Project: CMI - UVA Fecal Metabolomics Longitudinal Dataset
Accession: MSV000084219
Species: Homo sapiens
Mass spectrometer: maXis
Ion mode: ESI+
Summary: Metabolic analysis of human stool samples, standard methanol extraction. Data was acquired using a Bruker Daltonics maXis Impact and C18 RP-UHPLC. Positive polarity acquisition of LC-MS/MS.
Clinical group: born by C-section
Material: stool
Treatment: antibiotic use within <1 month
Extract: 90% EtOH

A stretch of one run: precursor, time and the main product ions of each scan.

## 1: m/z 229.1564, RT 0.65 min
84.9587 / 14;
97.9693 / 7;
105.0345 / 42;
142.0843 / 8;
143.0006 / 7;
143.9906 / 7;
149.0166 / 8;
149.0592 / 100;
150.0609 / 14;
159.9716 / 14;
160.9521 / 8;
161.0139 / 8;
162.0191 / 12;
162.0688 / 9;
163.0265 / 8;
179.0269 / 7;
179.9778 / 8;
229.1549 / 55

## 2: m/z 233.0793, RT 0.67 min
84.9606 / 27;
86.0941 / 31;
125.9864 / 11;
128.9865 / 10;
132.0197 / 7;
144.9596 / 8;
145.9320 / 8;
153.0058 / 6;
162.0119 / 8;
162.9686 / 7;
163.0280 / 8;
183.0061 / 7;
186.8898 / 6;
192.9947 / 7;
208.9993 / 7;
211.0090 / 6;
215.0237 / 7;
233.0809 / 100

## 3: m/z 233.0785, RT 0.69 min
84.9591 / 44;
86.0952 / 14;
95.0835 / 10;
105.0320 / 9;
111.9961 / 10;
128.9865 / 16;
133.9009 / 9;
139.0183 / 11;
144.9583 / 33;
146.9768 / 9;
160.0348 / 11;
181.0411 / 9;
190.9692 / 15;
193.0051 / 19;
201.0354 / 15;
207.0409 / 13;
215.1541 / 9;
233.0796 / 100

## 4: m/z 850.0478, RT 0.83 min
175.0001 / 6;
212.9164 / 9;
218.8312 / 7;
244.9402 / 7;
245.9347 / 8;
248.9183 / 7;
282.7543 / 7;
297.9302 / 6;
359.9500 / 11;
379.9792 / 8;
414.0070 / 7;
451.9486 / 11;
563.9682 / 6;
675.9791 / 17;
679.2156 / 7;
808.0028 / 100;
809.0091 / 27;
850.0523 / 11

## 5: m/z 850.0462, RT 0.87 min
163.0651 / 3;
216.9534 / 4;
233.0742 / 4;
243.9386 / 4;
246.9211 / 4;
248.9144 / 6;
299.9215 / 14;
309.9675 / 4;
310.8912 / 3;
320.9099 / 3;
509.9457 / 3;
655.9738 / 3;
675.9794 / 11;
693.9876 / 3;
808.0004 / 100;
809.0098 / 16;
809.9976 / 5;
850.0505 / 7

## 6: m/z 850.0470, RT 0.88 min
167.9394 / 7;
173.0138 / 6;
234.9629 / 6;
246.9212 / 11;
247.9340 / 6;
299.9229 / 5;
328.9676 / 9;
360.9349 / 8;
431.9402 / 10;
543.9627 / 6;
650.3393 / 5;
675.9788 / 14;
677.0290 / 5;
693.9951 / 5;
808.0029 / 100;
809.0093 / 10;
810.0148 / 6;
850.0361 / 7

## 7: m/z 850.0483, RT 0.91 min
164.9607 / 6;
165.9384 / 8;
167.9391 / 8;
212.9187 / 7;
227.9324 / 8;
228.9063 / 14;
245.9391 / 26;
246.9343 / 8;
248.9162 / 11;
299.9251 / 10;
320.9382 / 9;
328.0217 / 6;
381.8694 / 7;
543.9577 / 12;
808.0022 / 100;
808.9959 / 26;
810.0226 / 8;
850.0535 / 15

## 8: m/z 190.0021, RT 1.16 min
83.0479 / 11;
84.9596 / 100;
100.9661 / 9;
105.9336 / 7;
121.1029 / 7;
125.9846 / 9;
127.0038 / 8;
132.9657 / 11;
139.0742 / 8;
143.0023 / 8;
143.9879 / 9;
162.0089 / 10;
163.0213 / 8;
165.0134 / 12;
170.9326 / 5;
173.0072 / 9;
177.0066 / 9;
187.9599 / 7

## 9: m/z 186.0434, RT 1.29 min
79.0541 / 29;
84.9579 / 100;
85.9643 / 27;
97.9711 / 17;
100.0718 / 15;
102.9559 / 12;
102.9661 / 12;
111.0692 / 16;
117.9782 / 15;
125.9910 / 13;
131.9766 / 13;
132.9596 / 19;
132.9765 / 13;
145.0199 / 27;
149.1308 / 12;
154.0613 / 13;
161.9652 / 16;
181.1268 / 20

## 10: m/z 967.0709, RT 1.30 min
215.0217 / 8;
229.9228 / 8;
247.9301 / 19;
398.9720 / 9;
404.3544 / 8;
407.4724 / 9;
413.0675 / 9;
453.3868 / 11;
540.1994 / 12;
544.9575 / 9;
639.9335 / 12;
659.6476 / 11;
713.6975 / 9;
795.2993 / 8;
921.8698 / 9;
922.0059 / 100;
923.0011 / 22;
923.0540 / 10

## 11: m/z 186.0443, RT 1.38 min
75.9444 / 11;
84.9586 / 100;
85.0635 / 9;
86.9611 / 11;
97.9696 / 10;
102.9688 / 8;
116.9684 / 9;
117.9777 / 9;
118.9827 / 8;
125.0597 / 10;
143.9659 / 11;
146.9993 / 14;
153.0587 / 8;
159.9679 / 13;
161.9769 / 11;
163.0267 / 27;
179.9739 / 10;
181.0351 / 10

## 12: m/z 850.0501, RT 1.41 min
133.9788 / 5;
164.9572 / 11;
212.9098 / 9;
227.9215 / 8;
228.9081 / 9;
232.9188 / 8;
248.9240 / 5;
254.9575 / 5;
326.2893 / 5;
337.9429 / 5;
417.8963 / 5;
434.9489 / 5;
543.9575 / 9;
628.8730 / 6;
675.9844 / 20;
808.0057 / 100;
809.0047 / 13;
850.0560 / 14

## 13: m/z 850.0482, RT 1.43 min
173.9957 / 7;
175.9870 / 6;
208.9245 / 7;
227.9325 / 11;
236.9606 / 7;
242.9909 / 5;
244.9364 / 5;
286.0227 / 7;
359.9408 / 5;
432.9291 / 5;
543.9640 / 5;
563.9654 / 8;
655.9777 / 12;
675.9836 / 8;
808.0026 / 100;
809.0007 / 7;
809.0351 / 6;
809.5114 / 6

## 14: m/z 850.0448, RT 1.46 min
228.9068 / 5;
236.9585 / 8;
245.9359 / 21;
266.9233 / 4;
274.2013 / 5;
301.9358 / 6;
344.0964 / 5;
346.9853 / 4;
368.9363 / 5;
508.8343 / 4;
543.9566 / 5;
563.9760 / 5;
655.9525 / 5;
657.9916 / 4;
675.9797 / 8;
691.4988 / 4;
808.0007 / 100;
809.0017 / 16

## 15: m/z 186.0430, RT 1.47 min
84.9593 / 100;
95.9758 / 5;
97.9708 / 5;
100.9316 / 8;
102.9707 / 16;
105.9424 / 6;
112.8483 / 6;
116.9721 / 6;
116.9856 / 7;
119.9546 / 6;
125.9847 / 8;
140.0302 / 10;
143.9968 / 11;
153.0542 / 9;
159.9777 / 10;
164.9979 / 7;
181.0401 / 10;
181.9224 / 8

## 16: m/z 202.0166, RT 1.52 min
84.9580 / 33;
86.0946 / 12;
97.9670 / 33;
106.9419 / 11;
118.9451 / 17;
120.9947 / 10;
124.1076 / 10;
128.9373 / 11;
132.0818 / 10;
132.9609 / 12;
141.9580 / 100;
142.9819 / 14;
155.0983 / 9;
160.9748 / 20;
165.0082 / 10;
177.9789 / 21;
181.0336 / 18;
184.1013 / 10

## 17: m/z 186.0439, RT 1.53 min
84.9305 / 11;
84.9593 / 100;
86.9577 / 9;
97.0649 / 7;
99.9664 / 12;
109.0639 / 10;
113.9655 / 13;
117.9793 / 9;
125.0581 / 9;
125.9850 / 12;
130.9498 / 8;
139.1060 / 7;
141.0863 / 10;
143.9556 / 9;
143.9971 / 22;
146.9966 / 8;
147.0570 / 12;
159.9672 / 8

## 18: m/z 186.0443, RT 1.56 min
84.9587 / 100;
85.0659 / 7;
102.9694 / 21;
117.9813 / 7;
119.9731 / 6;
125.0634 / 11;
125.9886 / 12;
126.0605 / 9;
130.9351 / 6;
133.9708 / 11;
135.9428 / 6;
143.9938 / 9;
146.9922 / 6;
159.9754 / 9;
163.0264 / 12;
166.9722 / 6;
167.0689 / 9;
175.0290 / 6

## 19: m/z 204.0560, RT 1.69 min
84.9596 / 100;
98.9773 / 20;
105.0337 / 13;
109.0638 / 9;
113.9621 / 9;
116.9501 / 13;
116.9853 / 14;
117.9729 / 11;
121.0006 / 19;
136.9567 / 15;
137.9531 / 19;
144.0946 / 8;
145.0182 / 16;
161.9695 / 20;
163.0284 / 28;
164.0590 / 14;
178.0121 / 16

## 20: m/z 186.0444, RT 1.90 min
84.9601 / 100;
85.0632 / 9;
97.9721 / 10;
102.9682 / 5;
113.9607 / 8;
115.9630 / 7;
116.9710 / 11;
117.9820 / 8;
120.9728 / 7;
125.0908 / 5;
125.9840 / 7;
139.1068 / 6;
143.9606 / 8;
146.9756 / 5;
159.9657 / 16;
161.9750 / 7;
163.0258 / 13;
181.0353 / 6

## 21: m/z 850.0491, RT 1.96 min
155.9755 / 5;
173.9928 / 7;
215.9093 / 5;
224.9237 / 6;
233.0774 / 15;
238.9526 / 5;
257.9644 / 8;
291.0478 / 5;
319.9296 / 7;
363.2929 / 5;
451.9648 / 6;
646.5037 / 5;
649.4735 / 5;
675.9916 / 9;
807.9182 / 9;
807.9992 / 100;
809.0049 / 17;
850.0435 / 18

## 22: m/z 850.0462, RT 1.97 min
173.9982 / 4;
216.9566 / 6;
245.9351 / 12;
264.9947 / 4;
274.9440 / 4;
289.1130 / 3;
298.9143 / 3;
299.9180 / 4;
319.9265 / 8;
344.9982 / 4;
347.9998 / 4;
383.2579 / 3;
391.9364 / 3;
543.9636 / 8;
563.9717 / 7;
675.9753 / 17;
808.0016 / 100;
809.0141 / 24

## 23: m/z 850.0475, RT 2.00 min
154.9962 / 8;
175.9857 / 9;
210.9156 / 8;
228.9081 / 7;
234.9599 / 6;
243.9271 / 8;
245.9408 / 16;
246.9180 / 11;
319.9327 / 7;
340.9276 / 8;
452.9493 / 6;
552.0052 / 8;
635.9661 / 7;
675.9702 / 12;
676.9861 / 7;
808.0009 / 100;
808.9999 / 33;
850.0511 / 9

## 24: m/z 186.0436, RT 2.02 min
84.0427 / 13;
84.9584 / 100;
97.9682 / 19;
98.9554 / 11;
109.0300 / 8;
111.9695 / 8;
116.9717 / 8;
125.9850 / 27;
127.9604 / 8;
129.9701 / 9;
150.9377 / 10;
162.9999 / 10;
163.0286 / 10;
163.9159 / 9;
166.0532 / 8;
180.9250 / 8;
181.0399 / 8;
181.9224 / 11

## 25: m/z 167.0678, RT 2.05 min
80.9432 / 5;
84.9599 / 100;
102.9705 / 18;
105.0345 / 30;
123.0771 / 10;
125.0942 / 13;
125.9955 / 24;
130.9629 / 9;
131.0006 / 15;
132.8997 / 10;
133.0194 / 11;
158.0285 / 12;
163.0336 / 7;
167.0642 / 7

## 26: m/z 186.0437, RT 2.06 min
84.9589 / 100;
87.0418 / 9;
97.9702 / 11;
102.9535 / 6;
102.9721 / 16;
112.0201 / 6;
115.0083 / 6;
116.9510 / 6;
117.9804 / 6;
125.9861 / 6;
128.0387 / 8;
135.9834 / 7;
145.0381 / 7;
159.9720 / 6;
160.9504 / 7;
161.9712 / 8;
162.0106 / 10;
183.0134 / 7

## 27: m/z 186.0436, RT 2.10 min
84.9590 / 100;
97.9694 / 9;
101.0585 / 10;
116.9701 / 14;
121.1043 / 8;
125.0564 / 9;
125.9853 / 8;
126.0562 / 11;
133.0541 / 8;
141.9562 / 14;
144.0024 / 17;
149.0166 / 8;
153.0523 / 10;
161.9680 / 10;
162.0099 / 14;
163.0281 / 15;
171.9783 / 8;
174.9891 / 8

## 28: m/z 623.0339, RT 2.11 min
210.9227 / 36;
212.9175 / 49;
226.9170 / 41;
227.9225 / 79;
228.9055 / 54;
245.9323 / 55;
247.9318 / 52;
248.9835 / 39;
265.9479 / 34;
287.9449 / 53;
309.9653 / 33;
331.9521 / 69;
393.9702 / 58;
475.9898 / 39;
478.0114 / 37;
540.0092 / 51;
558.0132 / 63;
623.0295 / 100

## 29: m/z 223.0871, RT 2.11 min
91.0529 / 20;
99.0457 / 15;
105.0352 / 56;
106.0355 / 17;
113.9602 / 16;
115.0724 / 19;
118.0302 / 17;
134.9394 / 19;
158.0924 / 28;
166.9965 / 22;
168.9994 / 18;
171.1156 / 16;
176.1080 / 100;
181.0416 / 29;
195.0464 / 20;
197.0140 / 29;
199.0432 / 19;
215.0013 / 18

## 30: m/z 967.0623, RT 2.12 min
149.9467 / 7;
164.9551 / 8;
227.9277 / 10;
229.9234 / 25;
248.0097 / 8;
253.9434 / 7;
350.9958 / 9;
355.9463 / 9;
451.9250 / 7;
462.9348 / 7;
474.9612 / 12;
484.2589 / 11;
628.7771 / 10;
844.9421 / 11;
898.7531 / 7;
921.9991 / 100;
923.0272 / 31;
931.4765 / 7
